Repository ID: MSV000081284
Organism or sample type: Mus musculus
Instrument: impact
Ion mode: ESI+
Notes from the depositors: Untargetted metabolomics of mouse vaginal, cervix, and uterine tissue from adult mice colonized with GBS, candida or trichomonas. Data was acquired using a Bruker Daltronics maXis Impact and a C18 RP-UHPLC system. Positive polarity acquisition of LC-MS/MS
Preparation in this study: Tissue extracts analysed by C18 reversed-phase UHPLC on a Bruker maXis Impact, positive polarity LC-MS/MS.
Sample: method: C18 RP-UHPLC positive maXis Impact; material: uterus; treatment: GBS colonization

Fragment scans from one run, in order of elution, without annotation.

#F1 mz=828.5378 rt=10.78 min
86.096 13
146.979 54
184.071 100
226.948 9
623.489 12
645.474 63
646.476 33
647.482 9
769.465 48
770.467 24
771.474 9
825.567 13
826.574 15
828.537 89

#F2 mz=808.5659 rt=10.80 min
86.095 4
146.980 31
184.071 100
185.073 6
603.521 5
623.491 7
625.505 12
626.509 4
747.484 5
749.495 16
750.500 6
751.508 4
806.551 14
808.568 25

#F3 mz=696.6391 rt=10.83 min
311.289 100
312.292 23
313.295 3
560.491 4
561.497 1
645.355 2
696.637 27

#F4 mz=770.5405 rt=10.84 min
146.980 15
164.006 19
184.070 26
195.001 13
226.949 24
283.258 72
311.290 81
312.293 13
340.316 22
368.346 30
709.503 17
727.460 17
768.570 24
770.540 100

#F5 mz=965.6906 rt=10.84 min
226.947 9
335.214 4
362.921 2
645.474 2
653.462 4
654.467 3
685.458 3
769.463 3
828.527 5
829.542 3
961.657 4
962.667 5
963.674 43
965.686 100

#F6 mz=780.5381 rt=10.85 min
146.980 27
184.070 100
185.074 5
577.505 5
597.474 14
598.481 6
599.492 9
637.466 5
721.465 11
722.472 8
723.477 10
724.484 5
777.514 5
780.539 28

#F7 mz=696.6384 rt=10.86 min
311.290 100
312.293 21
313.296 2
560.492 18
561.495 8
562.499 2
696.638 27

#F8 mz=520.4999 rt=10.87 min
252.265 16
253.269 2
256.259 2
264.226 5
264.265 100
265.268 23
270.312 2
282.274 15
283.279 3
517.359 2
518.570 2
520.495 2

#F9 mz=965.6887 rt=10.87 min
226.947 14
294.933 2
335.212 4
362.916 2
653.466 7
654.463 3
683.440 2
769.467 2
828.540 6
829.540 3
961.649 4
962.663 4
963.673 54
965.686 100

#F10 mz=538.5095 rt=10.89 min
252.265 12
253.267 2
256.259 2
264.265 100
265.268 21
266.271 2
282.275 16
283.277 4
502.489 1
520.501 3

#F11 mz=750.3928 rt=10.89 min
146.980 2
184.071 4
283.259 2
311.289 1
364.253 2
385.267 5
386.271 1
569.444 2
693.437 2
709.368 100
710.372 47
711.367 52
712.371 17
713.373 3

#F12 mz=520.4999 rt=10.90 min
252.265 14
253.266 4
256.261 3
264.264 100
265.267 21
266.272 2
270.310 3
282.276 14
283.278 3
502.484 2
517.363 2
518.553 3
520.502 3

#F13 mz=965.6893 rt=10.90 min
226.948 15
294.934 3
335.214 7
362.922 3
646.472 3
653.459 3
685.445 2
828.538 8
829.540 4
961.647 7
962.155 2
962.662 7
963.673 77
965.688 100

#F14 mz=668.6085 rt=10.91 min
226.948 1
283.259 94
284.263 20
285.265 2
311.290 100
312.294 22
313.296 3
560.493 2
648.104 1
666.630 1
668.608 40

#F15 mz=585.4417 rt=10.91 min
107.963 5
158.965 11
226.947 12
257.149 19
483.375 4
510.356 4
511.368 100
512.372 34
513.363 8
529.374 7
541.435 5
567.433 11
568.443 6
585.438 39

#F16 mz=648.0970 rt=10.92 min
264.266 7
311.289 4
441.285 4
560.497 11
561.496 7
575.434 4
645.483 6
648.098 100

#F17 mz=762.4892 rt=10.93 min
90.975 18
120.965 7
158.963 40
164.006 17
184.071 100
185.076 8
226.948 37
560.488 10
621.475 23
622.480 11
623.492 9
625.506 9
719.447 14
762.490 21

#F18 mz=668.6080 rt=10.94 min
226.949 2
283.259 94
284.263 19
285.265 2
311.290 100
312.293 21
313.297 2
560.494 2
666.637 2
668.607 41

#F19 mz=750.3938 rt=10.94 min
146.981 3
184.070 4
279.264 2
364.256 2
385.269 10
386.272 2
569.449 3
693.433 3
709.369 100
710.372 46
711.369 48
712.373 18
713.375 3
750.400 2

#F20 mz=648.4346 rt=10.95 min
158.961 3
226.950 4
243.939 3
311.284 3
347.174 4
560.487 5
561.494 2
575.430 5
645.483 2
648.434 100

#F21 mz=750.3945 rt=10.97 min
146.979 6
184.071 13
279.262 3
364.253 4
385.268 26
386.271 7
569.445 4
693.438 6
709.369 100
710.372 47
711.369 50
712.370 18
747.480 3
747.554 3

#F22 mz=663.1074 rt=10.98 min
90.976 2
158.962 4
226.950 6
283.259 95
311.290 100
312.298 2
659.514 3
661.467 4
663.108 33

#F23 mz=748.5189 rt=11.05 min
146.980 20
184.071 84
279.264 15
364.256 19
385.268 100
386.273 35
607.499 14
613.475 16
693.441 20
709.369 62
710.371 21
711.375 19
745.548 75
746.554 35

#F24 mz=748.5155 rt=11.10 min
146.980 30
184.071 100
364.256 24
385.269 91
386.272 28
613.472 28
693.434 20
709.373 31
745.493 36
745.548 75
745.831 28
746.170 20
746.496 26
746.553 45

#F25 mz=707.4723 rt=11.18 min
90.975 7
184.071 36
226.947 6
311.291 76
312.295 8
325.305 7
639.485 100
640.489 56
641.493 7
669.429 11
682.120 5
704.525 5
704.607 11
705.577 32

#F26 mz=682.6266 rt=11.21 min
283.256 4
297.275 4
311.291 100
312.249 2
312.295 28
313.301 4
398.358 42
399.360 12
400.364 2
416.372 2
613.470 4
614.481 2
679.455 2
682.624 56

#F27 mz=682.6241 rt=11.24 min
132.099 2
158.962 2
184.070 2
295.254 2
297.272 2
309.283 2
311.291 100
312.296 21
398.357 41
399.359 12
416.373 2
679.443 2
680.612 2
682.624 45

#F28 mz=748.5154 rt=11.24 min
146.979 24
184.072 70
266.286 12
364.256 21
385.269 100
386.271 27
569.440 15
693.433 17
709.375 12
745.489 51
745.831 44
746.163 35
746.500 28
746.836 13

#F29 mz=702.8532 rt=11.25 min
90.976 5
158.962 26
184.071 34
226.949 100
227.954 6
311.291 19
312.294 20
313.298 16
314.297 5
317.204 9
362.921 14
699.505 25
699.651 9
700.507 18

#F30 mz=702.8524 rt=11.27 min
90.976 10
146.978 5
158.962 25
184.072 33
226.950 100
311.289 19
312.295 17
313.296 20
317.210 8
339.285 8
362.921 15
699.503 14
699.649 16
700.510 21

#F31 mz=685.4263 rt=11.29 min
311.290 3
312.295 1
398.357 1
682.125 1
682.628 1
683.628 1
685.426 100

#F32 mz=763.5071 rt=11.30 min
101.070 100
102.073 5
120.964 12
164.007 22
184.072 49
226.947 6
339.285 6
599.498 7
621.475 26
622.485 8
623.493 6
625.510 16
719.457 14
763.496 8

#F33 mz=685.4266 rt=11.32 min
685.427 100

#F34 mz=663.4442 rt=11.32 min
283.260 6
383.138 5
439.198 33
440.200 8
495.259 100
496.262 32
497.266 5
551.321 81
552.324 31
553.326 6
607.383 51
608.387 21
609.390 4
663.446 20

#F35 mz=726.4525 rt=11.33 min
685.427 100
686.430 50
687.434 11
688.435 1
703.436 1
726.454 1

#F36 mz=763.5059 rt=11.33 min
101.070 100
102.072 7
120.965 12
164.006 25
184.072 73
185.076 7
599.498 13
621.473 22
622.482 11
623.496 6
625.515 20
626.514 9
719.452 12
763.500 12

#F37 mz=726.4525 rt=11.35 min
685.427 100
686.430 49
687.434 11
688.436 1
703.436 1

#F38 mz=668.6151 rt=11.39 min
226.949 7
283.260 90
284.264 20
311.292 100
312.294 23
441.205 5
496.268 14
497.266 17
552.326 7
553.327 19
554.344 5
609.390 8
665.455 4
668.611 51

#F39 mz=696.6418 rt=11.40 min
226.950 1
309.272 1
311.215 1
311.291 100
312.242 1
312.296 20
313.300 2
511.372 2
696.643 29

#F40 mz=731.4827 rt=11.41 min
69.045 3
184.071 17
685.428 2
686.431 32
687.321 2
687.435 100
688.437 19
689.441 3
705.447 1
728.472 1

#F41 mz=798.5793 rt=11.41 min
164.008 9
184.072 18
226.950 5
311.292 100
312.295 21
368.349 59
369.353 14
408.336 10
619.464 6
674.594 7
753.476 6
754.472 6
796.510 12
798.581 78

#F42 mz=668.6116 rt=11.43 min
158.963 1
226.948 3
283.261 100
284.264 19
285.266 2
311.292 99
312.296 25
313.298 4
666.633 1
668.612 43

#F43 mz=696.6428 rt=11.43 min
309.278 1
311.292 100
312.295 22
313.298 2
694.628 1
696.643 32

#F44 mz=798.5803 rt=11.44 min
146.980 10
164.006 13
184.072 32
226.949 9
311.291 100
312.297 18
368.348 44
369.350 11
408.340 9
619.466 14
743.452 10
753.476 15
796.517 26
798.580 74

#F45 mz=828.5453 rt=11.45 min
86.095 13
146.981 71
184.071 73
185.077 8
226.950 13
623.496 16
645.477 100
646.480 43
647.485 11
769.468 74
770.471 34
771.475 13
825.584 8
828.543 100

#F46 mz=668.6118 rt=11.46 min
158.964 2
226.949 3
283.261 98
284.264 19
285.269 2
297.276 1
311.292 100
312.296 22
313.299 3
666.625 1
668.612 43

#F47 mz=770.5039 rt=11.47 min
120.966 25
164.007 41
184.072 36
226.950 100
279.265 20
362.923 29
385.267 18
626.513 32
629.481 26
709.506 19
727.462 69
728.465 40
768.573 21
770.502 73

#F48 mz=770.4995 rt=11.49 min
120.965 27
164.007 44
184.072 44
226.950 100
362.923 32
385.270 30
487.221 21
626.517 31
629.488 32
709.506 20
727.461 66
728.462 33
768.576 20
770.504 66

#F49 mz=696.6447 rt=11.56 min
309.276 1
311.293 100
312.295 21
313.299 3
696.645 25

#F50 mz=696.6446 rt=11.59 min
309.276 2
311.292 100
312.295 22
313.298 2
696.644 24

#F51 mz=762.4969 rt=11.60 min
101.070 12
164.007 32
184.072 100
185.075 13
226.948 11
339.284 10
599.495 14
621.476 34
622.480 14
625.515 29
626.517 9
719.461 14
760.581 11
762.497 26

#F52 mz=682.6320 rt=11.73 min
90.978 1
283.260 1
311.293 100
312.295 28
313.303 3
398.362 40
399.360 11
416.373 1
615.491 18
616.496 5
679.382 1
679.464 2
680.459 1
682.629 53

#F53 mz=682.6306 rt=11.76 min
226.956 2
283.259 1
297.277 2
311.293 100
312.296 21
313.300 2
398.362 46
399.366 13
400.372 2
416.367 2
615.493 2
616.503 1
680.619 2
682.631 55

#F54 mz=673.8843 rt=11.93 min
129.988 11
158.966 14
197.974 6
200.950 6
226.950 39
265.962 42
283.262 83
284.267 100
285.268 44
311.293 64
312.298 86
313.299 62
670.623 81
671.630 24

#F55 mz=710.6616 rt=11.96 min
164.009 2
226.951 3
283.261 3
311.227 2
311.294 100
312.298 20
325.308 8
326.310 2
652.467 2
706.253 2
706.807 3
707.142 7
707.487 6
710.663 29

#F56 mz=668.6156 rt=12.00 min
226.952 2
283.263 99
284.266 20
285.270 2
311.294 100
312.297 24
313.302 2
666.639 1
668.617 42

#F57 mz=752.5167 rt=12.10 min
146.982 72
184.074 100
361.275 12
385.273 28
386.277 18
547.471 35
548.474 15
569.453 50
570.454 22
693.445 42
694.451 22
695.457 7
750.541 8
752.519 77
